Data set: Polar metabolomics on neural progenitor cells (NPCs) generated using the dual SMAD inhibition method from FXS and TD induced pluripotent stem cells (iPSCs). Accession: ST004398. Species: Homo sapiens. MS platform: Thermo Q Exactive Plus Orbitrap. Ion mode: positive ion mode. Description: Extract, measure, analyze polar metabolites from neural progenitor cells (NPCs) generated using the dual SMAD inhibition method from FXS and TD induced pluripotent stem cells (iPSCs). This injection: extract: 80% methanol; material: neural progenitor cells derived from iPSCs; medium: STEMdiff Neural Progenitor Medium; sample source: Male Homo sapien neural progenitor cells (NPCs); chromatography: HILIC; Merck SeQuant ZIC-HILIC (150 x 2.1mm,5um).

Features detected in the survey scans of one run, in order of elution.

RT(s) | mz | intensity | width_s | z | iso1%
418 | 153.091 | 5.3e4 | 13 | - | -
418 | 154.990 | 4.7e4 | 23 | - | -
419 | 233.063 | 2.8e5 | 14 | - | -
419 | 339.264 | 2.4e5 | 36 | - | -
419 | 407.269 | 2.4e5 | 37 | - | -
419 | 255.101 | 2.0e5 | 10 | - | -
419 | 277.083 | 1.2e5 | 10 | - | -
419 | 123.092 | 7.6e4 | 44 | - | -
419 | 112.112 | 5.8e4 | 31 | - | -
419 | 187.108 | 4.9e4 | 31 | - | -
419 | 173.082 | 4.1e4 | 33 | - | -
419 | 174.149 | 3.7e4 | 7 | - | -
421 | 343.234 | 1.4e5 | 14 | - | -
421 | 146.111 | 8.8e4 | 14 | - | -
421 | 120.972 | 6.7e4 | 21 | - | -
421 | 400.887 | 5.7e4 | 27 | - | -
421 | 186.008 | 5.6e4 | 14 | - | -
421 | 226.123 | 5.5e4 | 14 | - | -
421 | 185.128 | 4.4e4 | 27 | - | -
421 | 228.196 | 4.2e4 | 13 | - | -
422 | 350.101 | 4.5e5 | 10 | 1 | 15
422 | 372.083 | 1.8e5 | 10 | - | -
422 | 103.039 | 8.2e4 | 7 | - | -
422 | 155.118 | 7.6e4 | 63 | - | -
422 | 186.222 | 7.0e4 | 51 | - | -
422 | 252.144 | 6.5e4 | 57 | - | -
422 | 160.133 | 5.9e4 | 11 | - | -
422 | 115.050 | 5.4e4 | 19 | - | -
422 | 191.103 | 4.8e4 | 9 | - | -
422 | 199.176 | 4.1e4 | 10 | - | -
423 | 164.067 | 5.8e5 | 93 | 1 | 15
423 | 139.018 | 3.2e5 | 46 | - | -
423 | 144.928 | 2.2e5 | 26 | - | -
423 | 234.918 | 4.1e4 | 9 | - | -
423 | 168.946 | 4.0e4 | 14 | - | -
425 | 89.108 | 6.1e5 | 43 | - | -
425 | 131.163 | 2.1e5 | 131 | - | -
425 | 129.139 | 1.2e5 | 30 | - | -
425 | 105.074 | 7.4e4 | 53 | - | -
425 | 284.135 | 6.8e4 | 14 | - | -
